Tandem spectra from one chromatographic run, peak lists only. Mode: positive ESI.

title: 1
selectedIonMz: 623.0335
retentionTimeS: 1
mz_values: [269.938, 289.945, 291.940, 329.960, 331.952, 351.958, 393.969, 413.976, 415.969, 455.986, 457.985, 475.994, 477.986, 478.973, 540.007, 541.011, 558.017, 623.031]
intensity_values: [6, 10, 5, 5, 14, 9, 25, 16, 12, 19, 6, 23, 43, 5, 100, 13, 36, 86]

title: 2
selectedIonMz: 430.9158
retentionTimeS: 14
mz_values: [119.999, 158.929, 158.965, 159.975, 168.965, 169.985, 198.979, 221.021, 222.019, 226.951, 228.045, 236.962, 236.996, 237.978, 249.967, 280.083, 281.103, 296.066]
intensity_values: [6, 5, 100, 6, 13, 69, 5, 23, 4, 34, 6, 4, 11, 6, 4, 13, 4, 10]

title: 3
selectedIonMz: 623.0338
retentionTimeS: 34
mz_values: [269.936, 287.948, 289.943, 291.937, 331.953, 333.948, 393.970, 395.964, 413.978, 415.974, 455.988, 457.985, 475.994, 477.990, 540.005, 541.011, 558.018, 623.032]
intensity_values: [6, 6, 5, 6, 13, 8, 22, 6, 12, 15, 23, 6, 27, 50, 100, 15, 26, 92]

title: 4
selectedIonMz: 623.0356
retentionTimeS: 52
mz_values: [289.944, 309.953, 329.959, 331.954, 351.959, 353.955, 373.965, 393.972, 413.977, 415.969, 455.988, 457.984, 475.993, 477.989, 540.007, 541.012, 558.016, 623.033]
intensity_values: [11, 5, 5, 14, 7, 6, 6, 20, 15, 14, 22, 8, 26, 39, 100, 12, 33, 96]

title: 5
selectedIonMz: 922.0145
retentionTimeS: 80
mz_values: [176.065, 251.993, 259.096, 340.132, 646.007, 756.136, 922.015]
intensity_values: [6, 6, 6, 6, 6, 7, 100]

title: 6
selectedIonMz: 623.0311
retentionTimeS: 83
mz_values: [287.946, 289.940, 290.925, 331.955, 351.961, 393.969, 395.965, 413.974, 415.972, 455.985, 457.982, 475.994, 477.990, 540.006, 541.007, 558.018, 559.026, 623.031]
intensity_values: [5, 6, 5, 12, 12, 26, 6, 17, 16, 22, 6, 22, 41, 100, 13, 35, 5, 93]

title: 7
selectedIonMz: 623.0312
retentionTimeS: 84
mz_values: [287.951, 289.939, 329.957, 331.952, 351.959, 353.958, 393.972, 413.976, 415.970, 455.988, 457.980, 475.994, 477.988, 478.983, 540.005, 541.011, 558.016, 623.032]
intensity_values: [5, 7, 5, 11, 7, 6, 25, 15, 13, 20, 7, 21, 35, 6, 93, 12, 34, 100]

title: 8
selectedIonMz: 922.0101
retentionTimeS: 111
mz_values: [220.100, 268.048, 299.998, 340.057, 481.432, 623.023, 677.974, 748.567, 922.017]
intensity_values: [5, 6, 7, 5, 5, 5, 6, 6, 100]

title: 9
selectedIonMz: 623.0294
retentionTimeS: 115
mz_values: [287.946, 289.944, 290.924, 331.954, 351.961, 353.957, 373.967, 393.970, 413.977, 415.975, 455.985, 457.980, 475.993, 477.992, 540.004, 541.006, 558.015, 623.032]
intensity_values: [5, 8, 5, 11, 9, 5, 7, 24, 13, 12, 18, 6, 19, 31, 100, 14, 34, 80]

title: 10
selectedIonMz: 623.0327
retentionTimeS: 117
mz_values: [287.948, 289.944, 291.939, 331.952, 351.961, 353.950, 391.971, 393.968, 413.980, 415.971, 455.987, 457.987, 475.994, 477.987, 540.005, 541.010, 558.016, 623.031]
intensity_values: [6, 13, 5, 16, 9, 7, 6, 25, 19, 16, 20, 6, 23, 42, 100, 13, 38, 97]

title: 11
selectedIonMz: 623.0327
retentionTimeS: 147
mz_values: [204.974, 287.950, 289.946, 331.951, 351.959, 393.969, 395.966, 413.978, 415.974, 455.987, 457.984, 475.994, 477.990, 478.987, 540.005, 541.013, 558.017, 623.032]
intensity_values: [5, 7, 7, 12, 11, 26, 7, 12, 14, 20, 9, 25, 37, 6, 98, 12, 36, 100]

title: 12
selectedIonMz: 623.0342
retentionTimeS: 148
mz_values: [287.947, 289.942, 290.928, 291.939, 331.956, 351.957, 393.968, 413.977, 415.973, 455.985, 457.973, 475.997, 477.988, 478.991, 540.007, 541.011, 558.017, 623.033]
intensity_values: [6, 9, 6, 6, 13, 9, 23, 17, 16, 18, 6, 24, 42, 6, 100, 12, 36, 91]

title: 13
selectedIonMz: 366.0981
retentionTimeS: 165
mz_values: [95.045, 126.088, 126.128, 127.102, 127.126, 137.049, 143.007, 144.011, 148.111, 161.023, 161.086, 200.077, 204.053, 240.974, 255.101, 286.147, 364.160, 366.097]
intensity_values: [4, 4, 100, 3, 4, 4, 65, 7, 14, 4, 3, 3, 3, 7, 4, 3, 4, 17]

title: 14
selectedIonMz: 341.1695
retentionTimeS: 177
mz_values: [104.109, 110.043, 115.077, 125.078, 126.092, 126.129, 138.054, 152.071, 180.020, 180.065, 181.067, 198.040, 198.079, 227.118, 264.155, 308.154, 322.146, 339.149]
intensity_values: [8, 12, 8, 9, 12, 41, 30, 25, 8, 100, 23, 10, 11, 9, 14, 8, 9, 11]

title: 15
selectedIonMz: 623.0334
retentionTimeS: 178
mz_values: [287.944, 289.944, 331.955, 351.959, 373.969, 393.971, 395.966, 413.981, 415.972, 455.982, 457.981, 475.996, 477.990, 478.987, 540.005, 541.011, 558.018, 623.031]
intensity_values: [5, 8, 14, 9, 5, 26, 5, 18, 13, 18, 6, 26, 42, 8, 98, 13, 34, 100]

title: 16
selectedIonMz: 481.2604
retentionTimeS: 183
mz_values: [104.112, 136.070, 137.047, 149.104, 155.078, 157.054, 184.074, 208.066, 224.116, 249.158, 269.120, 277.074, 312.201, 347.135, 359.133, 438.125, 479.234, 481.261]
intensity_values: [4, 4, 3, 3, 3, 3, 24, 3, 4, 3, 2, 3, 2, 2, 3, 3, 4, 100]

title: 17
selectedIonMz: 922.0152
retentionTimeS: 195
mz_values: [104.108, 288.102, 301.155, 309.061, 361.159, 516.245, 574.178, 588.205, 788.311, 836.332, 918.070, 922.014]
intensity_values: [9, 5, 6, 5, 5, 5, 5, 6, 5, 5, 5, 100]

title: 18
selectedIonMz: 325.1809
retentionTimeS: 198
mz_values: [121.063, 132.078, 136.075, 137.043, 137.079, 140.070, 144.084, 164.036, 164.071, 165.074, 166.123, 182.086, 183.086, 184.083, 194.118, 233.030, 242.010, 269.189]
intensity_values: [3, 5, 47, 4, 8, 5, 3, 10, 100, 20, 6, 25, 3, 3, 9, 4, 3, 4]

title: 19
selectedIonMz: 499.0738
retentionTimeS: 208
mz_values: [149.023, 163.039, 164.042, 207.028, 213.060, 239.040, 255.017, 257.050, 261.036, 262.040, 297.045, 313.023, 331.102, 343.066, 361.073, 369.043, 387.056, 427.050]
intensity_values: [8, 41, 5, 10, 13, 13, 11, 10, 100, 11, 13, 6, 10, 10, 6, 9, 6, 10]

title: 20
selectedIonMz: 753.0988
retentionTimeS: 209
mz_values: [163.039, 255.018, 273.029, 277.003, 295.012, 313.022, 314.025, 353.018, 371.027, 399.037, 400.036, 417.048, 443.021, 457.043, 458.046, 475.054, 515.049, 516.050]
intensity_values: [5, 31, 11, 6, 19, 68, 10, 8, 6, 23, 5, 25, 8, 100, 21, 7, 32, 9]

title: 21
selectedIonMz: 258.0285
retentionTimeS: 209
mz_values: [133.028, 135.044, 149.023, 150.026, 163.039, 164.043, 175.006, 193.015, 207.028, 208.036, 211.029, 218.996, 229.038, 230.042, 237.007, 238.007, 255.017, 256.021]
intensity_values: [7, 13, 93, 8, 100, 12, 5, 7, 16, 3, 19, 11, 49, 5, 14, 4, 88, 10]

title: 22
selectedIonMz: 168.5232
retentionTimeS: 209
mz_values: [120.980, 133.029, 135.043, 163.038, 164.043]
intensity_values: [2, 17, 20, 100, 10]

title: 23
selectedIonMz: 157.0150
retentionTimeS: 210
mz_values: [102.994, 105.029, 109.085, 130.011, 130.061, 132.975, 133.005, 133.028, 135.044, 138.030, 139.011, 146.004, 147.085, 150.989]
intensity_values: [6, 13, 9, 6, 6, 14, 8, 100, 100, 16, 6, 7, 6, 18]

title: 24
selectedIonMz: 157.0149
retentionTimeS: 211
mz_values: [105.039, 124.017, 130.007, 133.027, 135.006, 135.043, 138.021, 139.008, 140.072, 150.985]
intensity_values: [17, 7, 7, 52, 9, 100, 9, 11, 6, 11]

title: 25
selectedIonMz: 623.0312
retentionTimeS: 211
mz_values: [269.937, 289.945, 331.953, 351.960, 353.957, 393.972, 413.973, 415.973, 455.986, 457.981, 475.993, 477.988, 540.005, 541.006, 558.017, 584.210, 602.234, 623.032]
intensity_values: [5, 7, 10, 8, 5, 22, 16, 16, 17, 8, 22, 40, 100, 12, 35, 5, 7, 96]

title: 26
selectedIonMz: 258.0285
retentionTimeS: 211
mz_values: [121.025, 133.029, 135.037, 149.023, 150.025, 152.108, 158.119, 163.039, 164.041, 169.005, 207.029, 211.024, 218.994, 229.038, 231.084, 237.000, 255.016, 256.022]
intensity_values: [4, 6, 8, 69, 7, 4, 4, 100, 10, 6, 22, 6, 11, 31, 4, 5, 76, 13]

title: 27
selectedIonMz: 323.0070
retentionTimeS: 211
mz_values: [98.977, 163.035, 175.006, 184.072, 193.017, 199.991, 211.027, 214.066, 218.995, 229.038, 230.043, 237.007, 247.051, 255.018, 256.018, 273.027, 274.025, 278.032]
intensity_values: [4, 4, 4, 3, 9, 3, 26, 3, 11, 74, 6, 13, 3, 100, 10, 26, 4, 5]

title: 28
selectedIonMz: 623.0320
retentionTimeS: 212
mz_values: [289.942, 311.950, 331.955, 351.963, 393.965, 413.976, 415.972, 416.961, 455.987, 457.982, 475.995, 477.987, 478.991, 540.007, 541.005, 558.017, 602.228, 623.033]
intensity_values: [5, 6, 13, 10, 19, 19, 18, 5, 17, 6, 21, 36, 6, 100, 15, 40, 10, 99]

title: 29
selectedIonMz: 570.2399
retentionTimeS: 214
mz_values: [126.020, 425.240, 472.181, 514.193, 516.219, 532.205, 534.185, 534.229, 535.228, 536.261, 550.216, 551.198, 552.216, 553.215, 554.251, 567.179, 568.231, 570.240]
intensity_values: [9, 8, 8, 11, 23, 10, 10, 12, 9, 11, 27, 14, 32, 14, 14, 9, 43, 100]

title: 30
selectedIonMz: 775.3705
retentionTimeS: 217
mz_values: [136.062, 333.226, 406.187, 484.248, 518.193, 518.318, 519.313, 520.262, 536.272, 554.275, 625.299, 643.331, 644.327, 645.308, 645.339, 646.265, 650.350, 775.372]
intensity_values: [5, 5, 3, 3, 4, 32, 14, 4, 8, 5, 6, 100, 31, 6, 8, 4, 6, 42]

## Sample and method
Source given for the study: animalia
Instrument: maXis
Preparation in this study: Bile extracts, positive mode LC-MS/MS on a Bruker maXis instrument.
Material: bile
Method: positive mode LC-MS/MS, maXis
Project: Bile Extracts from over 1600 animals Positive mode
